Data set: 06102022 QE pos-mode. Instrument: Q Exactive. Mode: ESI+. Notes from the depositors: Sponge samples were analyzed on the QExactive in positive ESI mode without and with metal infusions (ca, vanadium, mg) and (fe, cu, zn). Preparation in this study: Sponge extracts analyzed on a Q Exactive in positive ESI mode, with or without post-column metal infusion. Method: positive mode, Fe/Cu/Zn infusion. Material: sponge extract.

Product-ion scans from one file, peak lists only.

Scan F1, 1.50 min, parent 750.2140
strong (>30%): 178.050 265.082 293.076 460.136 468.129 610.165 750.214
medium (5-30%): 206.046 224.055 247.072 263.066 318.663 328.082 415.115

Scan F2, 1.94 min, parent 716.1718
strong (>30%): 564.125 716.173
medium (5-30%): 166.050 261.051 308.056 312.048 314.066 316.082 326.067 341.078 342.061 352.046 369.072 546.115

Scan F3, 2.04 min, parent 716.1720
strong (>30%): 564.125 716.172
medium (5-30%): 166.050 261.051 308.054 314.065 316.081 326.066 341.078 342.062 352.045 369.072 546.114 688.173

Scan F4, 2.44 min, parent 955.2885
strong (>30%): 178.050 277.118 468.129
medium (5-30%): 275.104 301.071 328.082 329.091 427.151 498.152 567.195 648.181 788.226 815.261
weak (<5%): 168.066

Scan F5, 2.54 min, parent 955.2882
strong (>30%): 178.050 277.118 468.129
medium (5-30%): 206.045 328.081 427.150 498.151 567.197 595.194 648.183 788.234 815.233
weak (<5%): 275.104 301.071

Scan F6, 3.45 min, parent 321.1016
strong (>30%): 182.027
medium (5-30%): 84.960 136.034 212.905 234.864 254.882 256.895 274.872 274.905 280.861 298.872 321.102
weak (<5%): 121.966 279.860

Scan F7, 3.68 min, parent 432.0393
strong (>30%): 158.084 207.976 237.002
medium (5-30%): 131.073 139.039 143.073 168.065 169.052 178.050 195.077 208.060 209.991 221.991 247.970

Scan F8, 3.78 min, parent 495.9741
strong (>30%): 300.922 318.933 495.975
medium (5-30%): 158.084 164.972 209.974 231.986 237.002 239.001 240.002 247.998 286.000 301.925 455.036

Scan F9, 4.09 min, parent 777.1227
strong (>30%): 222.040 371.087 424.011 442.022 470.017
medium (5-30%): 194.045 239.000 261.051 299.055 316.081 373.098 582.070 610.068 637.073

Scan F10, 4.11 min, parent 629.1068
strong (>30%): 168.066 223.072
medium (5-30%): 133.029 178.050 209.975 239.001 434.055 462.048
weak (<5%): 85.040 158.084 224.075 237.992 248.984

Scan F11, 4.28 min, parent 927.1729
strong (>30%): 178.050 328.082 442.039 468.129
medium (5-30%): 139.040 223.071 237.002 283.060 329.089 470.034 523.137 592.070 637.094 787.123

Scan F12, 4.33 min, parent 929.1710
strong (>30%): 178.050 444.039 468.129
medium (5-30%): 223.072 239.000 328.082 329.087 470.137 472.033 594.068 639.094 789.125
weak (<5%): 263.066 929.164

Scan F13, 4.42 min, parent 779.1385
strong (>30%): 178.050
medium (5-30%): 318.097 373.103 444.038 472.033 639.091
weak (<5%): 179.054 239.000 263.066 584.085

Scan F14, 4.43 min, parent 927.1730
strong (>30%): 178.050 468.129
medium (5-30%): 283.060 301.071 328.082 787.133
weak (<5%): 168.065 223.071 237.054 255.065 265.049 469.130 592.072 927.165

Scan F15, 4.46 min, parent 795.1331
strong (>30%): 178.050
medium (5-30%): 166.050 318.098 373.103 444.038 489.059 612.080
weak (<5%): 85.040 179.054 472.033 584.084 629.107

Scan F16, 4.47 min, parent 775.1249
strong (>30%): 178.050 373.103
medium (5-30%): 166.050 318.097 442.040 470.034 582.087
weak (<5%): 85.040 138.056 289.071 328.080 610.083

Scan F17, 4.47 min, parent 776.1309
strong (>30%): 178.050 442.040
medium (5-30%): 166.050 179.054 237.002 263.066 318.098 373.103 374.107 470.035 637.093
weak (<5%): 85.040 206.045 319.101

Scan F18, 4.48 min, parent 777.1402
strong (>30%): 178.050
medium (5-30%): 318.097 373.103 442.040 470.034 637.093
weak (<5%): 237.002 610.082

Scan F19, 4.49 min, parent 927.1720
strong (>30%): 178.050 442.040 468.129
medium (5-30%): 237.002 263.067 328.082 329.089 470.035 592.072 637.094 787.126 927.174
weak (<5%): 206.045 223.072

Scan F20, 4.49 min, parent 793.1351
strong (>30%): 178.050
medium (5-30%): 166.050 318.098 373.103 442.040 470.036 487.062 610.082
weak (<5%): 85.040 138.055 582.087 627.108

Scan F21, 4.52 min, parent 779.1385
strong (>30%): 178.050
medium (5-30%): 318.097 373.103 444.038 472.033 639.092
weak (<5%): 179.054 239.000 584.085 612.081 779.140

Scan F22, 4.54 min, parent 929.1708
strong (>30%): 178.050 444.038 468.129
medium (5-30%): 206.045 239.000 263.066 328.082 329.089 472.033 594.069 639.091 789.124 929.169
weak (<5%): 295.060

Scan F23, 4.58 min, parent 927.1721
strong (>30%): 178.050 442.040 468.129
medium (5-30%): 237.002 263.066 328.082 329.089 470.035 592.069 637.090 787.125 927.172
weak (<5%): 440.024 444.037

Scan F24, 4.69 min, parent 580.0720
strong (>30%): 166.050 178.050 265.073 343.992 387.035 580.072
medium (5-30%): 138.056 198.056 207.976 216.066 235.072 246.987 358.009 385.022

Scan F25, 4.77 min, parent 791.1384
strong (>30%): 330.097
medium (5-30%): 178.050 328.081 331.101 444.037 639.093
weak (<5%): 224.056 239.000 332.103 472.032 791.141

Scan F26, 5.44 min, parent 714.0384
strong (>30%): 166.050
medium (5-30%): 138.055 158.084 169.052 207.976 209.974 237.002 239.000 246.987 248.984 292.008 294.006 502.990 530.987

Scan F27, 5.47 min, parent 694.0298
strong (>30%): 166.050 237.002 292.008
medium (5-30%): 138.055 158.084 207.976 246.987 247.971
weak (<5%): 169.052 233.992 264.997 360.025 500.992 511.962

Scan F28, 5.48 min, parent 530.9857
strong (>30%): 158.084 169.052 207.977 237.003 239.001 246.987 248.984 292.008 294.005
medium (5-30%): 85.040 209.974 235.990 247.970 249.969

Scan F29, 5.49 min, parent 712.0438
strong (>30%): 166.050 237.002 292.008
medium (5-30%): 138.055 158.084 169.052 207.976 209.973 239.000 246.987 247.970 500.990 511.962 528.987

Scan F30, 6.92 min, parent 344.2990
strong (>30%): 234.864 241.236 280.861 298.872
medium (5-30%): 121.966 172.942 174.871 190.875 216.853 236.871 240.232 254.882 279.862 297.872

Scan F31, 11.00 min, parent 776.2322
strong (>30%): 91.057 223.064 285.010 299.062 355.070 359.028
medium (5-30%): 149.045 167.056 225.043 268.978 281.050 371.101 373.081 429.089

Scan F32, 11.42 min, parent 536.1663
strong (>30%): 299.062
medium (5-30%): 91.057 149.045 167.056 239.095 281.051 283.030 344.976 359.029 415.037
weak (<5%): 221.084 223.064 225.043 503.107

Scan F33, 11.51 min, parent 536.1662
strong (>30%): 299.062
medium (5-30%): 91.057 149.045 167.056 223.064 239.095 281.051 283.030 344.977 359.029 415.037
weak (<5%): 221.085 225.043 503.108
